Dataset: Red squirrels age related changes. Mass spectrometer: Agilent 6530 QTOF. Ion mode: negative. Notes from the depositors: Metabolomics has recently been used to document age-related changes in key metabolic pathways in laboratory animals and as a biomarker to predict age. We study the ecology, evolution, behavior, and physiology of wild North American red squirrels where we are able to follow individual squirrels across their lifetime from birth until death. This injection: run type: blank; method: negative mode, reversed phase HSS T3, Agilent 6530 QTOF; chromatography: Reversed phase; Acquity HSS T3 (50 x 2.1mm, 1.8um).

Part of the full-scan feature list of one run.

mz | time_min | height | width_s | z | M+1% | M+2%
117.929 | 22.89 | 2.9e3 | 4 | - | - | -
873.634 | 22.89 | 2.9e3 | 2 | - | - | -
888.565 | 22.89 | 2.6e3 | 4 | - | - | -
652.533 | 22.89 | 2.6e3 | 3 | - | - | -
669.427 | 22.89 | 2.6e3 | 4 | 1 | 65 | -
118.925 | 22.89 | 2.6e3 | 4 | - | - | -
633.462 | 22.89 | 2.4e3 | 6 | 1 | 54 | -
608.459 | 22.89 | 2.4e3 | 10 | - | - | -
326.190 | 22.89 | 2.3e3 | 4 | - | - | -
385.253 | 22.89 | 2.2e3 | 9 | - | - | -
629.411 | 22.89 | 2.1e3 | 5 | - | - | -
745.529 | 22.89 | 2.0e3 | 4 | - | - | -
879.649 | 22.89 | 1.9e3 | 2 | - | - | -
631.445 | 22.89 | 1.9e3 | 3 | - | - | -
405.172 | 22.89 | 1.9e3 | 4 | - | - | -
353.175 | 22.89 | 1.8e3 | 3 | - | - | -
574.295 | 22.89 | 1.8e3 | 4 | - | - | -
935.647 | 22.89 | 1.8e3 | 4 | - | - | -
798.509 | 22.89 | 1.7e3 | 7 | - | - | -
892.564 | 22.89 | 1.5e3 | 3 | - | - | -
635.475 | 22.89 | 1.5e3 | 6 | - | - | -
506.338 | 22.89 | 1.5e3 | 6 | - | - | -
451.347 | 22.89 | 1.5e3 | 4 | - | - | -
577.425 | 22.89 | 1.5e3 | 4 | - | - | -
119.909 | 22.89 | 1.5e3 | 9 | - | - | -
757.507 | 22.89 | 1.4e3 | 3 | - | - | -
371.152 | 22.89 | 1.4e3 | 3 | - | - | -
529.358 | 22.89 | 1.4e3 | 5 | - | - | -
621.466 | 22.89 | 1.3e3 | 6 | - | - | -
505.347 | 22.89 | 4.2e3 | 6 | - | - | -
507.364 | 22.89 | 2.8e3 | 7 | - | - | -
726.393 | 22.89 | 2.5e3 | 4 | 1 | 49 | 74
499.383 | 22.89 | 2.2e3 | 4 | - | - | -
957.688 | 22.89 | 2.0e3 | 2 | - | - | -
684.434 | 22.89 | 1.9e3 | 3 | - | - | -
387.207 | 22.89 | 1.8e3 | 5 | - | - | -
409.168 | 22.89 | 1.4e3 | 2 | - | - | -
217.030 | 22.89 | 1.3e3 | 4 | - | - | -
506.135 | 22.89 | 1.3e3 | 11 | - | - | -
796.511 | 22.89 | 1.3e3 | 4 | - | - | -
527.325 | 22.89 | 1.3e3 | 4 | - | - | -
548.290 | 22.89 | 1.3e3 | 4 | - | - | -
586.274 | 22.90 | 3.7e3 | 2 | 1 | 49 | 52
155.866 | 22.90 | 3.6e3 | 10 | - | - | -
566.254 | 22.90 | 2.0e3 | 4 | - | - | -
393.135 | 22.90 | 1.4e3 | 5 | - | - | -
550.299 | 22.91 | 4.1e3 | 6 | - | - | -
567.300 | 22.91 | 3.1e3 | 3 | - | - | -
608.304 | 22.91 | 2.1e3 | 4 | - | - | -
551.314 | 22.91 | 2.0e3 | 2 | - | - | -
589.282 | 22.91 | 1.4e3 | 6 | - | - | -
403.165 | 22.92 | 2.2e3 | 5 | - | - | -
687.395 | 22.92 | 1.5e3 | 3 | - | - | -
174.956 | 22.92 | 1.3e3 | 3 | - | - | -
464.184 | 22.93 | 2.1e3 | 16 | - | - | -
880.587 | 22.93 | 1.6e3 | 2 | - | - | -
134.893 | 22.94 | 8.3e3 | 32 | - | - | -
674.389 | 22.94 | 3.7e3 | 6 | - | - | -
673.393 | 22.94 | 2.2e3 | 3 | - | - | -
686.389 | 22.94 | 2.0e3 | 2 | - | - | -
672.397 | 22.94 | 1.5e3 | 7 | - | - | -
407.348 | 22.94 | 2.8e3 | 4 | - | - | -
101.935 | 22.95 | 5.0e3 | 19 | - | - | -
413.361 | 22.95 | 3.6e3 | 3 | - | - | -
681.432 | 22.95 | 3.4e3 | 4 | - | - | -
132.942 | 22.95 | 3.2e3 | 19 | - | - | -
407.344 | 22.95 | 2.8e3 | 5 | - | - | -
548.437 | 22.95 | 2.3e3 | 5 | - | - | -
195.852 | 22.95 | 2.2e3 | 3 | - | - | -
416.143 | 22.95 | 2.1e3 | 5 | - | - | -
929.627 | 22.95 | 1.9e3 | 5 | - | - | -
917.680 | 22.95 | 1.8e3 | 5 | - | - | -
431.334 | 22.95 | 1.7e3 | 4 | - | - | -
959.692 | 22.95 | 1.6e3 | 4 | - | - | -
417.224 | 22.96 | 9.2e3 | 5 | 1 | 26 | -
901.679 | 22.96 | 8.3e3 | 3 | 1 | 67 | 57
889.721 | 22.96 | 8.0e3 | 3 | 1 | 57 | 23
313.169 | 22.96 | 7.3e3 | 3 | - | - | -
515.373 | 22.96 | 7.1e3 | 7 | - | - | -
740.523 | 22.96 | 6.6e3 | 3 | 1 | 46 | -
355.266 | 22.96 | 6.6e3 | 2 | - | - | -
191.861 | 22.96 | 6.6e3 | 3 | - | - | -
662.423 | 22.96 | 6.4e3 | 3 | 1 | 64 | 30
468.182 | 22.96 | 6.1e3 | 4 | 1 | 38 | -
193.857 | 22.96 | 6.0e3 | 4 | - | - | -
523.433 | 22.96 | 5.9e3 | 4 | 1 | 36 | -
704.431 | 22.96 | 5.8e3 | 4 | 1 | 63 | 28
458.154 | 22.96 | 5.6e3 | 4 | 1 | 31 | 45
215.032 | 22.96 | 5.6e3 | 4 | - | - | -
926.702 | 22.96 | 5.4e3 | 3 | 1 | 78 | -
533.387 | 22.96 | 5.0e3 | 5 | 1 | 45 | -
541.423 | 22.96 | 5.0e3 | 2 | - | - | -
893.543 | 22.96 | 4.7e3 | 20 | 1 | 49 | -
883.706 | 22.96 | 4.4e3 | 4 | 1 | 58 | -
446.086 | 22.96 | 4.4e3 | 4 | - | - | -
957.712 | 22.96 | 4.3e3 | 4 | 1 | 56 | -
487.336 | 22.96 | 4.2e3 | 3 | 1 | 34 | -
398.157 | 22.96 | 4.2e3 | 4 | 1 | 37 | -
535.401 | 22.96 | 4.0e3 | 5 | - | - | -
470.343 | 22.96 | 4.0e3 | 4 | - | - | -
